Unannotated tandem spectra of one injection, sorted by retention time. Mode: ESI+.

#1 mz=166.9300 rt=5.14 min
73.0647,3.42 75.8756,2.92 79.8766,6.79 81.9966,5.29 84.9595,100.00 88.8950,3.25 93.1087,3.12 93.9858,3.70 105.9629,7.57 111.0204,5.78 124.9567,4.71 125.9856,4.18 142.9666,4.11 149.0233,6.12 149.0452,3.54 160.9578,3.92 162.9550,5.58 162.9873,3.43 164.9893,6.88

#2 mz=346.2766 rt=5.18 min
75.0261,69.73 76.0255,2.98 83.9931,2.91 93.0364,3.85 117.0727,5.79 153.0543,49.00 153.9619,3.17 154.0616,5.76 169.0482,4.36 170.0576,4.91 185.0806,100.00 286.2193,47.92 304.2300,19.45 307.7388,3.90

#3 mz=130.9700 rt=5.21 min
72.9371,16.53 73.0646,2.48 75.0259,7.98 88.0041,3.04 103.0541,100.00 104.0576,5.16 113.9635,14.16 115.9640,8.75

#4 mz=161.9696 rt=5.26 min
55.9344,2.75 57.0700,2.90 74.9525,2.47 89.0595,4.21 90.9475,2.53 100.9566,2.90 103.0541,33.84 104.0575,5.20 105.0334,9.39 116.9513,2.98 121.0646,3.81 131.0491,100.00 132.0524,18.24 137.0596,2.47

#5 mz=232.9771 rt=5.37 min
53.0140,4.09 67.0843,4.66 69.0696,6.31 87.1053,4.71 102.9473,6.21 111.0439,24.72 131.0492,6.32 147.0118,5.04 155.0700,36.30 171.1375,5.32 173.0803,52.59 194.9404,11.73 195.9112,5.76 196.1107,5.35 213.9217,7.38 217.1066,100.00

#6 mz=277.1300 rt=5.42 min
115.0386,31.15 129.0180,22.30 131.8790,5.26 137.9643,6.78 146.1792,5.84 155.1502,16.43 155.1632,8.22 157.0492,100.00 158.9812,11.46 160.9443,7.31 162.9457,5.86 164.9840,7.62 167.0598,7.47 178.0538,5.41 185.1852,5.05 200.7966,4.82

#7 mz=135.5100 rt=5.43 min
59.0492,2.55 60.8861,2.83 67.8963,3.36 68.9955,3.16 68.9989,4.23 73.0647,100.00 74.0679,3.27 74.9187,5.40 83.0894,3.59 86.1092,3.77 86.8932,2.95 89.0594,21.75 89.8812,3.23 90.1243,3.64 90.9637,2.42 91.0541,2.44 117.0909,2.61 118.0314,2.77

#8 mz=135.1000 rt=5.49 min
67.8977,2.83 68.9983,2.97 73.0646,100.00 73.9821,2.38 74.0679,2.95 74.9186,7.43 89.0595,21.92 91.0540,2.60 107.0489,2.05 117.0910,2.06

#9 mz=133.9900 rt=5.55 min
67.8972,5.15 68.9960,2.54 73.0646,100.00 74.9170,2.19 74.9374,3.27 89.0594,21.37 89.8782,2.40 89.8838,3.32 107.0490,4.99 115.9638,5.91

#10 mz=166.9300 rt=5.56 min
73.0646,8.31 84.9595,100.00 105.9628,18.99 111.0205,6.68 134.8743,5.13 141.1715,5.48 142.8147,5.56 146.1884,5.78 147.9205,7.35 149.0231,7.06 149.0450,8.85 149.0592,5.21 155.1654,9.82 157.0599,8.03 158.9882,5.64 160.9535,17.18 162.9437,7.63 162.9565,29.29 164.9821,9.54 164.9977,30.67

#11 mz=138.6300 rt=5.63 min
56.9648,3.51 63.0486,2.78 64.0326,2.70 65.0386,35.69 83.0490,3.11 84.9595,9.06 88.0175,2.43 93.0333,48.61 93.0698,2.47 95.0855,2.44 109.9112,3.57 109.9193,9.64 111.0438,100.00 121.0285,2.35 123.0396,3.53 131.9729,2.89 134.9681,3.59

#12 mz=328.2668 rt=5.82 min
54.0129,6.67 75.0259,10.58 78.9228,6.33 83.9297,6.80 92.8907,9.73 98.0319,9.31 98.9840,100.00 127.9958,10.24 130.9951,9.69

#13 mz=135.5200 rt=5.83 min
67.8988,3.09 68.9988,2.62 73.0647,100.00 74.0680,3.67 74.9191,2.90 89.0595,20.41 89.8794,4.05 99.0447,2.51 100.9867,2.86 105.0469,2.64 117.0911,2.55 118.0316,4.25 132.9937,3.63

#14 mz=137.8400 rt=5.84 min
94.0412,33.63 122.0361,100.00 123.0398,7.43 128.8330,4.41

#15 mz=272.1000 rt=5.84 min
62.0124,1.35 72.9372,1.34 89.9404,1.29 121.0648,2.78 137.0596,13.90 149.0591,13.24 151.0749,6.65 158.9617,2.46 165.0694,1.59 181.0646,9.46 183.0807,2.10 195.0812,2.99 209.0602,6.53 211.0759,2.57 213.0908,20.64 223.0746,1.72 239.0695,3.38 240.0766,1.70 241.0853,24.16 242.0934,1.53 257.0812,1.80 267.9192,1.57 272.1039,100.00

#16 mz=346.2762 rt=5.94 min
75.0260,100.00 80.9902,5.92 112.1413,6.92 117.0736,9.92 126.0622,6.92 183.1693,6.34 185.0813,30.18 286.2180,57.47

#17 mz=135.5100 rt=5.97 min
59.0491,3.16 67.8969,2.88 68.9957,3.75 68.9990,2.61 73.0646,100.00 74.0678,6.36 74.9185,9.43 89.0595,22.61 89.8812,4.11 107.0491,2.17 118.0319,2.61

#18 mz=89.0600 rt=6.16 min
56.9649,70.68 61.0285,100.00 70.0650,36.24 72.0443,49.42

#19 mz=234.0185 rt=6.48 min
72.9371,3.92 83.0491,7.77 100.1118,3.88 101.0598,2.19 102.9477,3.53 111.0439,22.88 113.9633,3.32 131.9504,3.92 155.0701,41.77 163.0048,2.48 173.0806,55.76 175.9769,3.05 189.0209,7.14 194.9406,2.47 199.0974,7.16 207.0319,2.50 217.1067,100.00 218.1107,2.95

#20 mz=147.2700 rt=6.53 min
70.9578,17.31 73.0646,4.72 78.9970,7.62 88.9525,6.39 91.0544,5.07 96.9610,16.25 101.0597,3.13 102.0128,6.05 105.9538,18.57 106.0049,3.60 119.0858,3.80 124.0149,19.68 128.9507,100.00 129.0706,3.18 130.0081,35.11

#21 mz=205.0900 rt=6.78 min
55.9344,8.72 57.0699,9.90 70.9577,3.20 72.9369,3.52 73.9447,12.51 89.9399,2.96 90.9478,2.93 96.9608,11.52 100.9558,2.19 105.9348,21.61 113.9634,3.11 117.9345,13.94 118.9423,4.78 128.9505,49.46 135.9451,21.79 137.0597,3.41 141.9579,3.54 145.9294,73.63 145.9541,2.24 149.0231,100.00 163.9399,76.37 175.0758,8.94 181.9495,2.57 186.9549,7.73

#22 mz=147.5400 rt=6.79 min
56.9650,5.74 70.9577,15.64 72.9371,6.11 73.0646,6.70 78.9123,4.16 78.9968,9.01 82.0172,3.62 88.9526,5.07 88.9683,4.05 96.0329,4.01 96.9608,7.58 102.0127,5.05 105.9538,19.62 114.9714,5.30 120.0235,4.73 124.0151,25.83 128.9506,100.00 130.0077,27.59 135.8776,4.22 140.0804,3.95

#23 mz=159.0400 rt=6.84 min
55.9346,23.36 56.9423,3.93 56.9648,3.05 70.9577,5.28 72.9370,28.03 74.0418,4.17 75.0258,23.11 88.9679,3.15 89.9397,5.52 90.9475,3.91 92.0524,17.55 96.9607,6.99 97.9685,25.63 102.0023,3.62 103.0097,3.67 105.0690,4.49 106.1222,5.92 107.9501,5.36 113.9634,100.00 115.1499,12.56 117.9347,21.09 117.9591,6.24 118.0315,35.72 120.1079,3.88 126.1485,4.76 126.1565,5.66 128.9504,56.74 131.8384,4.29 131.8470,3.74 135.9455,15.34 136.0421,4.64 141.9587,12.55 149.0596,7.01

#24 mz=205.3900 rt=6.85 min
55.9345,11.43 57.0699,13.83 70.9578,2.48 72.9369,3.19 73.9448,13.57 78.0032,2.00 81.0334,2.23 88.9681,2.22 89.9398,3.25 96.9608,11.96 103.9116,2.02 105.9345,25.61 113.9641,3.07 114.9714,3.59 117.9348,13.16 118.9424,5.16 121.0494,2.11 128.9503,45.92 135.9447,17.83 137.0594,3.96 141.9585,4.85 145.0650,3.54 145.9294,75.59 146.9315,2.44 149.0229,100.00 150.0264,10.03 163.9399,71.73 175.0754,12.01 177.9551,3.17 186.9565,3.49 187.0753,3.46

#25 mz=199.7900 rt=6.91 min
69.0698,13.42 70.9577,16.93 96.0391,9.98 96.9607,24.73 97.8955,9.87 117.9346,19.25 126.1548,14.72 128.9505,100.00 131.8416,13.44 134.8305,6.84 135.9454,7.26 136.0278,12.83 157.0295,15.23 158.9606,33.25 160.9283,14.23 189.8208,6.90 195.0021,7.31

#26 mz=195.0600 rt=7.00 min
81.0333,7.54 83.9297,3.94 84.9371,2.21 89.0595,12.21 107.0852,2.28 109.0283,2.13 109.9586,5.49 113.9399,7.78 113.9631,3.97 117.0333,6.52 119.0855,2.06 125.9638,8.32 133.0857,2.11 135.0434,7.21 145.0282,45.51 149.0595,5.06 151.0390,4.36 153.9485,4.00 154.9667,8.54 161.0966,2.48 163.0386,6.63 163.0753,24.73 167.0342,4.02 177.0544,100.00 177.0904,16.53 177.1637,5.63 178.0579,5.75

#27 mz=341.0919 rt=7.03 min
55.0178,2.36 105.0698,2.23 119.0489,2.10 133.0650,6.23 147.0437,34.42 160.0753,2.87 161.0594,30.76 179.0699,100.00 180.0730,6.03

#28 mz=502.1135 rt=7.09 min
51.0426,3.60 85.0788,4.03 95.0404,4.64 169.9661,7.62 252.0085,6.02 266.0234,34.35 267.0308,10.33 279.1197,6.64 284.0338,100.00 285.0400,8.61 288.9220,4.86 310.0494,18.21 317.9509,4.93 326.0426,8.95 340.0594,97.36 341.0665,18.05

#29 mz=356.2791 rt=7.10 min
75.9166,3.82 100.1124,5.26 118.0772,8.91 129.0992,5.66 134.0197,6.00 134.9874,7.55 149.8137,5.72 157.1958,15.42 159.1249,9.30 161.0954,100.00 163.1021,8.98 173.8662,6.10 176.1200,32.64 177.0910,39.77 184.1593,8.52 203.2288,7.65 222.1069,6.50 231.1263,9.62 232.0711,7.04 249.1831,87.11 250.2472,7.22 253.0541,10.11 331.0299,8.45

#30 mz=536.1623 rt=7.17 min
54.0419,3.23 73.0469,4.39 149.0452,18.03 177.0553,4.96 279.1199,100.00 280.1233,16.10 281.0486,29.03 299.0611,18.19 321.8797,4.97 515.0903,4.91

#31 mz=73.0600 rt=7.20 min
55.0544,100.00 55.9122,21.50 57.2811,22.22 60.8098,21.05

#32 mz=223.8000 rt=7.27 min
73.0647,2.24 97.9687,2.20 113.9637,3.38 141.9585,7.97 149.0231,100.00 150.0265,10.25 177.0546,9.75 182.9619,3.74

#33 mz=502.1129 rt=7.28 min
100.0905,4.11 133.0642,4.43 151.0753,23.44 155.0335,25.76 160.0600,4.33 161.0602,10.39 169.9655,5.41 183.0657,4.96 194.0919,5.65 209.0807,20.61 224.9861,6.99 239.0002,6.54 266.0249,35.11 266.0964,5.42 267.0320,4.62 270.2551,7.50 283.0212,5.51 284.0333,100.00 285.0413,19.46 292.0414,9.09 310.0499,11.62 326.0443,5.28 340.0588,87.11 341.0669,22.68 350.3098,5.57 422.2296,5.87 454.7432,5.53

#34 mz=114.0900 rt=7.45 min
69.0697,5.06 72.9369,4.25 79.0541,6.87 83.9256,2.08 96.0804,4.55 97.0644,3.99 100.1352,5.53 101.1169,3.88 102.1121,2.73 103.1157,3.51 103.1228,2.06 104.1413,4.89 114.0911,100.00

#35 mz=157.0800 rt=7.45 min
74.9375,15.42 115.9639,100.00 155.1885,21.12 157.0830,84.77

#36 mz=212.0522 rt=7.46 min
84.9595,2.15 93.0697,4.48 105.0334,5.80 107.0488,7.37 137.0596,2.04 149.0595,12.92 151.0759,2.66 167.0699,100.00 179.0341,2.61 181.0498,5.55 181.0862,2.48 193.0490,8.14

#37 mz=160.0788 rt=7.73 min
55.9345,4.86 56.9423,6.95 72.9369,22.16 74.0419,7.82 75.0260,56.15 76.9561,3.39 92.0525,44.75 92.9143,5.32 97.9686,18.52 98.1149,4.99 102.0032,3.75 106.1210,6.10 110.9000,3.24 113.9634,100.00 115.1511,14.14 117.9597,5.27 118.0316,79.74 121.8583,3.74 127.9792,3.37 128.9504,7.34 131.0276,3.56 133.0649,15.03 136.0426,16.37 141.9588,8.97

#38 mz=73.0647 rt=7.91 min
56.4088,10.47 73.0647,100.00

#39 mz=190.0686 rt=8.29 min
57.0700,4.01 59.0493,34.25 74.9646,3.23 84.9596,4.69 103.0539,3.26 103.9553,8.26 105.9627,56.54 113.9639,3.11 121.9660,4.45 131.0488,5.56 131.9510,3.63 149.0231,100.00 149.0434,4.35 149.9304,4.48 149.9525,26.42 154.9668,4.65 184.8615,4.11

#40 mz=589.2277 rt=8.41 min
131.0492,4.68 134.9593,3.32 137.0601,32.23 163.0751,6.68 165.0550,9.92 167.0705,7.66 177.1204,4.12 179.0707,4.27 181.7810,4.39 181.7974,5.94 183.0749,3.90 184.1895,6.36 187.9760,5.04 189.1494,5.82 193.0858,49.19 194.0896,7.88 196.9579,8.26 197.0811,9.11 205.2594,9.44 208.1499,10.16 209.7767,3.96 211.0964,100.00 212.1012,10.64 214.1176,4.84 217.1805,4.79 237.1062,4.57 242.7266,4.33 277.0608,4.73 355.1401,5.54 368.7285,5.52 413.4505,6.49

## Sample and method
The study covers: Bacteria, Fungi
MS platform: Q Exactive Plus
Study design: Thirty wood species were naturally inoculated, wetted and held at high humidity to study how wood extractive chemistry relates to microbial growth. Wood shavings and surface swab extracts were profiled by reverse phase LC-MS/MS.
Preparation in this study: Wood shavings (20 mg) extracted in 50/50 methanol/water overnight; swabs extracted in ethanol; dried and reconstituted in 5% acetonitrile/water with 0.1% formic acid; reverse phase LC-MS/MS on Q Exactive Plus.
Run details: method: reverse phase LC-MS/MS, Q Exactive Plus; material: wood shavings extract; extract: 50% methanol soak
Study: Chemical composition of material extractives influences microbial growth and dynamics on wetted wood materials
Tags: metabolomics, built environment, wood
Repository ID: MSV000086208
